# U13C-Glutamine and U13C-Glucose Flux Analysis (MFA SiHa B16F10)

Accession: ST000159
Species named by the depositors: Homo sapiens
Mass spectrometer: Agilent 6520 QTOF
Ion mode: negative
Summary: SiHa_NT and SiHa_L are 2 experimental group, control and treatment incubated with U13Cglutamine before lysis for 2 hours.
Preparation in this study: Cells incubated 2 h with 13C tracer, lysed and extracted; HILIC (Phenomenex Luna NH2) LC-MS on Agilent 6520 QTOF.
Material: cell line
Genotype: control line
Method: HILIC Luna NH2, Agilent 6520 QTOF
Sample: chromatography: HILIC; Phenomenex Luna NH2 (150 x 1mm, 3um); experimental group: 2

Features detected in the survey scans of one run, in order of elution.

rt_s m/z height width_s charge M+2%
868 461.289 1.3e3 57 - -
868 475.303 1.0e3 23 - -
869 247.045 2.7e3 86 - -
869 208.070 1.2e3 103 - -
870 310.900 1.7e3 15 - -
870 345.091 1.1e3 63 - -
871 473.287 1.2e3 60 - -
871 457.288 1.0e3 46 - -
873 336.896 1.1e3 18 - -
874 120.037 1.8e3 12 - -
875 489.287 9.8e2 18 - -
875 304.063 9.6e2 59 - -
876 274.054 1.1e3 43 - -
876 118.051 9.7e2 37 - -
877 325.025 1.4e3 25 - -
877 192.069 1.3e3 69 - -
878 399.986 1.0e3 23 - -
879 274.902 1.2e3 16 - -
879 441.131 1.0e3 5 - -
882 256.899 1.9e3 11 - -
882 297.105 1.7e3 19 - -
882 331.266 9.4e2 31 - -
883 152.012 3.4e3 24 - -
883 358.110 2.2e3 24 - -
883 288.918 1.5e3 16 - -
884 319.069 1.6e3 21 - -
884 214.934 1.3e3 19 - -
884 178.972 1.2e3 29 - -
884 278.938 1.1e3 7 - -
884 135.038 1.0e3 28 - -
885 449.109 2.1e3 17 - -
885 278.130 1.9e3 14 - -
885 196.928 1.8e3 26 - -
885 132.030 1.8e3 27 - -
885 561.070 1.6e3 19 - -
885 328.164 1.5e3 21 - -
885 458.192 1.3e3 15 1 -
885 200.069 1.2e3 15 - -
885 242.945 1.2e3 21 - -
885 522.079 1.1e3 19 - -
